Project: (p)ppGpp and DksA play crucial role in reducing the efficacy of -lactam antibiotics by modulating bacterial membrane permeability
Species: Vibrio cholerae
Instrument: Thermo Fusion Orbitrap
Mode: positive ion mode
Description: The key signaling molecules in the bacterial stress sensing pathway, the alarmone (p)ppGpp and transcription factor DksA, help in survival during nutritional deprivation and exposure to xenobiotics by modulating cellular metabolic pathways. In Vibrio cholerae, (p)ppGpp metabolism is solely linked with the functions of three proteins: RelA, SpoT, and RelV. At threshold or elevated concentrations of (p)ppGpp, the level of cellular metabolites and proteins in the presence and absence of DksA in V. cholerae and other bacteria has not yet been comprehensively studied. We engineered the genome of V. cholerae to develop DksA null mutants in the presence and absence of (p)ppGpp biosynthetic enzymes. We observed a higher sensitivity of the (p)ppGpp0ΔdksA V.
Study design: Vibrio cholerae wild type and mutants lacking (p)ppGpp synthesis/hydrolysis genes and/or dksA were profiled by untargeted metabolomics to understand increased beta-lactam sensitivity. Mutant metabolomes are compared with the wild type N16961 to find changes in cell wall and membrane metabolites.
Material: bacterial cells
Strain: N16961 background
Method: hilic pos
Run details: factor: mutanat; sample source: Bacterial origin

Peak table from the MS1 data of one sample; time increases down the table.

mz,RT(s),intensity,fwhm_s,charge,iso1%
180.1594,1115,9.1e3,227,-,-
274.8266,1115,6.2e3,71,-,-
200.1726,1116,8.7e3,52,-,-
448.1166,1116,6.4e3,50,-,-
197.1536,1118,6.3e3,238,-,-
270.8287,1118,5.6e3,112,-,-
116.0707,1120,1.1e4,280,-,-
263.2492,1120,7.4e3,34,-,-
276.2534,1120,6.6e3,9,-,-
164.1363,1120,6.6e3,94,-,-
217.2163,1120,6.0e3,76,-,-
408.7229,1120,5.5e3,30,-,-
410.7203,1120,4.9e3,30,-,-
217.0496,1120,4.8e3,45,-,-
79.0214,1122,3.1e4,169,-,-
371.1013,1122,1.1e4,115,-,-
183.1016,1122,5.5e3,160,-,-
560.6301,1122,5.2e3,9,-,-
177.0071,1124,1.4e4,224,-,-
241.2162,1124,7.9e3,186,-,-
139.0503,1124,7.4e3,144,-,-
368.8620,1124,4.8e3,53,-,-
195.1226,1125,7.9e3,18,-,-
484.0762,1125,5.6e3,45,-,-
116.9860,1125,5.4e3,160,-,-
127.1118,1125,5.1e3,151,-,-
87.0442,1131,5.7e3,67,-,-
483.0760,1132,1.5e4,399,-,-
467.1404,1132,5.4e3,121,-,-
122.0813,1134,6.2e4,225,-,-
195.1226,1134,7.3e3,18,-,-
157.0860,1134,5.1e3,36,-,-
89.0598,1138,8.7e3,429,-,-
213.1849,1138,7.1e3,29,-,-
185.1536,1138,6.7e3,234,-,-
128.0707,1140,5.0e3,85,-,-
187.1330,1140,4.6e3,39,-,-
175.1329,1141,7.2e3,32,-,-
134.0812,1141,5.5e3,355,-,-
570.6797,1141,4.5e3,60,-,-
131.0816,1143,1.2e4,734,-,-
268.8314,1143,6.5e3,107,-,-
372.3191,1143,4.7e3,52,-,-
123.0554,1145,2.9e4,103,-,-
111.1169,1145,1.5e4,296,-,-
170.1176,1145,4.7e3,84,-,-
234.1337,1149,6.2e3,62,-,-
200.1281,1149,4.8e3,59,-,-
167.1067,1150,5.0e3,91,-,-
304.7479,1150,4.6e3,89,-,-
297.2173,1152,2.0e4,500,1,19
133.0860,1152,8.2e3,199,-,-
195.1227,1152,7.9e3,20,-,-
104.0707,1152,7.6e3,57,-,-
426.6945,1152,4.9e3,73,-,-
264.2534,1157,1.5e4,660,-,-
269.2112,1157,7.5e3,296,-,-
158.0965,1157,4.7e3,69,-,-
611.1850,1157,4.6e3,34,-,-
272.2221,1161,8.5e3,12,-,-
375.0794,1163,1.2e4,9,-,-
209.1536,1163,6.1e3,16,-,-
222.1126,1163,5.7e3,35,-,-
299.2581,1165,1.6e4,11,-,-
460.2937,1165,9.7e3,7,-,-
195.1227,1165,8.6e3,12,-,-
440.2676,1165,8.2e3,7,-,-
318.8428,1165,6.2e3,146,-,-
281.2476,1165,4.8e3,12,-,-
248.7816,1165,4.7e3,20,-,-
389.0950,1166,3.2e4,9,-,-
403.1107,1166,2.7e4,11,-,-
373.1210,1166,1.3e4,7,-,-
463.0275,1166,1.3e4,7,-,-
477.0434,1166,7.6e3,7,-,-
364.7331,1166,4.7e3,158,-,-
194.1176,1168,3.5e4,773,-,-
387.1367,1168,7.4e3,7,-,-
344.2267,1168,7.0e3,16,-,-
263.2493,1170,6.4e3,44,-,-
332.1623,1172,2.7e4,12,-,-
226.1802,1172,1.1e4,53,-,-
212.1645,1172,9.3e3,12,-,-
688.5207,1173,3.7e4,9,1,38
572.4371,1173,2.4e4,7,-,-
818.3595,1173,2.4e4,7,-,-
732.5468,1173,2.4e4,7,-,-
528.4108,1173,2.3e4,9,-,-
790.5891,1173,2.2e4,7,1,45
484.3847,1173,2.0e4,7,-,-
616.4634,1173,2.0e4,9,-,-
327.0082,1173,1.7e4,16,-,-
228.1958,1173,1.4e4,11,-,-
194.1539,1173,1.4e4,18,-,-
660.4896,1173,1.2e4,9,-,-
704.5160,1173,1.1e4,12,-,-
166.0863,1173,1.1e4,94,-,-
748.5420,1173,9.6e3,7,-,-
498.4003,1173,9.5e3,7,-,-
195.1227,1173,9.2e3,35,-,-
310.2015,1173,8.3e3,11,-,-
176.0931,1173,6.3e3,51,-,-
331.0024,1173,6.0e3,14,-,-
556.2754,1173,5.1e3,9,-,-
177.0547,1173,4.7e3,20,-,-
173.0823,1173,4.7e3,21,-,-
658.5101,1175,7.5e4,9,1,42
512.4159,1175,7.4e4,9,1,27
468.3896,1175,7.3e4,9,1,27
556.4420,1175,7.2e4,9,1,29
343.2956,1175,6.8e4,9,1,15
600.4683,1175,6.0e4,9,1,28
644.4944,1175,5.8e4,7,1,31
484.2542,1175,5.8e4,11,1,29
702.5363,1175,5.2e4,9,1,42
628.4996,1175,5.1e4,9,1,27
746.5625,1175,3.6e4,9,1,43
672.5258,1175,3.3e4,7,1,39
169.1336,1175,2.9e4,30,-,-
346.2774,1175,2.7e4,9,-,-
678.4787,1175,2.6e4,7,-,-
634.4525,1175,2.5e4,9,-,-
329.0053,1175,2.0e4,11,-,-
532.3846,1175,1.7e4,9,-,-
547.3607,1175,1.6e4,7,-,-
440.3583,1175,1.5e4,9,-,-
576.4106,1175,1.5e4,7,-,-
620.4370,1175,1.5e4,12,-,-
760.5781,1175,1.4e4,7,-,-
488.3583,1175,1.4e4,7,-,-
591.3870,1175,1.3e4,11,-,-
278.1752,1175,1.3e4,14,-,-
396.3322,1175,1.2e4,7,-,-
766.5312,1175,1.2e4,7,-,-
330.2640,1175,1.2e4,11,-,-
502.2437,1175,1.1e4,7,-,-
454.3739,1175,1.1e4,7,-,-
267.1719,1175,9.5e3,14,-,-
505.1835,1175,9.5e3,9,-,-
352.3059,1175,9.4e3,7,-,-
489.3187,1175,9.2e3,12,-,-
294.2064,1175,8.6e3,14,-,-
403.2328,1175,8.5e3,11,-,-
314.2691,1175,7.7e3,21,-,-
717.5554,1175,7.0e3,9,-,-
605.4028,1175,6.4e3,12,-,-
448.3376,1175,6.1e3,7,-,-
134.0635,1175,5.4e3,62,-,-
169.0374,1175,5.3e3,75,-,-
496.4209,1177,7.2e4,11,1,27
540.4472,1177,6.8e4,11,1,33
452.3947,1177,6.3e4,9,1,29
424.3634,1177,5.9e4,9,1,24
584.4734,1177,5.6e4,11,1,39
394.3529,1177,5.3e4,9,1,23
432.2383,1177,5.0e4,11,1,24
293.1748,1177,4.0e4,11,1,20
408.3685,1177,3.9e4,9,-,-
205.0859,1177,3.9e4,11,-,-
546.4002,1177,3.9e4,14,1,28
371.3267,1177,3.8e4,9,-,-
473.2648,1177,3.6e4,11,1,29
502.3740,1177,3.3e4,9,1,25
590.4264,1177,3.1e4,11,1,39
415.2117,1177,2.9e4,11,1,20
380.3372,1177,2.6e4,9,-,-
307.1905,1177,2.6e4,11,-,-
458.3477,1177,2.0e4,9,-,-
364.3422,1177,1.9e4,12,-,-
209.1649,1177,1.7e4,9,-,-
238.1802,1177,1.6e4,12,-,-
503.3347,1177,1.6e4,9,-,-
458.3842,1177,1.3e4,11,-,-
151.0966,1177,1.3e4,43,-,-
331.1306,1177,1.3e4,7,-,-
316.2847,1177,1.3e4,12,-,-
288.2534,1177,1.3e4,11,-,-
210.1853,1177,1.2e4,12,-,-
223.0965,1177,1.2e4,11,-,-
459.3084,1177,1.1e4,9,-,-
272.2585,1177,1.0e4,16,-,-
414.3215,1177,9.9e3,9,-,-
377.3262,1177,8.8e3,7,-,-
444.3321,1177,7.5e3,7,-,-
308.2795,1177,7.0e3,9,-,-
368.2199,1177,6.9e3,7,-,-
517.3505,1177,6.4e3,7,-,-
370.2954,1177,6.2e3,11,-,-
315.1227,1179,3.6e4,9,-,-
343.1541,1179,3.4e4,7,-,-
332.1493,1179,3.3e4,9,-,-
149.0598,1179,2.9e4,11,-,-
353.0787,1179,2.8e4,9,-,-
163.0754,1179,2.3e4,11,-,-
360.1806,1179,2.0e4,9,-,-
318.2064,1179,1.8e4,9,-,-
306.3004,1179,1.7e4,27,-,-
208.1696,1179,1.7e4,12,-,-
701.0054,1179,1.6e4,7,-,-
507.2281,1179,1.6e4,11,-,-
